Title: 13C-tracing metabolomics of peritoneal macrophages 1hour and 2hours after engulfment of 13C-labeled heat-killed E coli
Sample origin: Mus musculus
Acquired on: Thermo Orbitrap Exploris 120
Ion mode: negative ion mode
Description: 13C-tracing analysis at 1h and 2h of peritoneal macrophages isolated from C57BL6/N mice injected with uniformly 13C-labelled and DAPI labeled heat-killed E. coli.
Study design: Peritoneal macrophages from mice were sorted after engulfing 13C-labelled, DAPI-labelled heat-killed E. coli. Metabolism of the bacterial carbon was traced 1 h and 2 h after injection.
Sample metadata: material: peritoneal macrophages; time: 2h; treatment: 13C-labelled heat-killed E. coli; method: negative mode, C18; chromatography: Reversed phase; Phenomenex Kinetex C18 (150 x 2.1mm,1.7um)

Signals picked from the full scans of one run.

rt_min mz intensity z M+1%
2.52 365.238 1.1e5 - -
2.52 75.284 1.1e5 - -
2.53 161.022 1.9e5 - -
2.53 284.268 1.6e5 - -
2.53 871.690 1.2e5 - -
2.53 667.315 1.1e5 - -
2.53 135.971 2.3e5 - -
2.53 843.985 1.2e5 - -
2.53 593.259 1.1e5 - -
2.54 367.245 4.3e5 - -
2.54 116.926 3.7e5 - -
2.54 93.824 1.4e5 - -
2.54 382.264 1.1e5 - -
2.54 797.554 1.0e5 - -
2.54 121.016 9.2e4 - -
2.54 779.571 7.9e4 - -
2.54 517.261 3.9e5 - -
2.54 723.497 2.9e5 - -
2.54 91.317 2.9e5 - -
2.54 447.245 2.8e5 - -
2.54 814.560 2.7e5 - -
2.54 819.539 2.4e5 - -
2.54 419.133 1.7e5 - -
2.54 362.281 1.6e5 - -
2.54 681.549 1.5e5 - -
2.54 641.573 1.5e5 - -
2.54 603.352 1.4e5 - -
2.54 702.516 1.3e5 - -
2.54 832.963 1.1e5 - -
2.54 677.449 1.1e5 - -
2.54 278.050 1.0e5 - -
2.54 75.009 9.8e4 - -
2.54 845.611 9.8e4 - -
2.54 759.617 9.0e4 - -
2.55 845.555 4.9e5 1 41
2.55 185.075 2.1e5 - -
2.55 128.035 1.4e5 - -
2.55 450.297 1.1e5 - -
2.55 823.583 1.1e5 - -
2.55 566.248 1.1e5 - -
2.55 509.384 2.4e5 - -
2.55 699.980 2.1e5 2 61
2.55 305.216 1.6e5 - -
2.55 815.563 1.6e5 - -
2.55 343.267 1.5e5 - -
2.55 365.290 1.4e5 - -
2.55 179.910 1.3e5 - -
2.55 805.579 1.3e5 - -
2.55 770.529 1.1e5 - -
2.55 792.575 1.1e5 - -
2.55 773.634 9.9e4 - -
2.56 505.206 3.9e5 - -
2.56 530.302 3.5e5 - -
2.56 375.281 1.7e5 - -
2.56 791.554 1.4e5 - -
2.56 857.675 1.4e5 - -
2.56 149.995 1.3e5 - -
2.56 522.391 1.2e5 - -
2.56 437.304 8.9e4 - -
2.56 657.529 2.4e5 - -
2.56 187.098 2.4e5 - -
2.56 838.956 2.0e5 - -
2.56 171.103 1.6e5 - -
2.56 822.559 1.6e5 - -
2.56 525.375 1.1e5 - -
2.57 726.544 3.6e5 1 40
2.57 375.278 3.5e5 - -
2.57 363.210 3.4e5 - -
2.57 842.982 2.3e5 - -
2.57 65.260 1.9e5 - -
2.57 795.518 1.9e5 - -
2.57 239.202 1.7e5 - -
2.57 733.434 1.6e5 - -
2.57 127.341 1.5e5 - -
2.57 536.406 1.5e5 - -
2.57 596.348 1.5e5 - -
2.57 532.299 1.3e5 - -
2.57 112.999 1.3e5 - -
2.57 595.371 1.3e5 - -
2.57 377.273 1.2e5 - -
2.57 127.001 1.0e5 - -
2.57 157.863 1.5e5 - -
2.57 505.375 1.1e5 - -
2.57 748.527 1.0e5 - -
2.57 160.911 9.5e4 - -
2.57 169.834 8.2e4 - -
2.58 517.278 3.9e5 - -
2.58 504.211 2.0e5 - -
2.58 160.038 1.9e5 - -
2.58 698.973 1.6e5 - -
2.58 871.691 1.5e5 - -
2.58 774.565 1.3e5 - -
2.58 199.007 1.3e5 - -
2.58 411.288 1.1e5 - -
2.59 430.215 1.3e5 - -
2.59 91.317 2.9e5 - -
2.59 673.965 2.8e5 2 67
2.59 375.309 2.7e5 - -
2.59 98.618 2.5e5 - -
2.59 97.328 2.0e5 - -
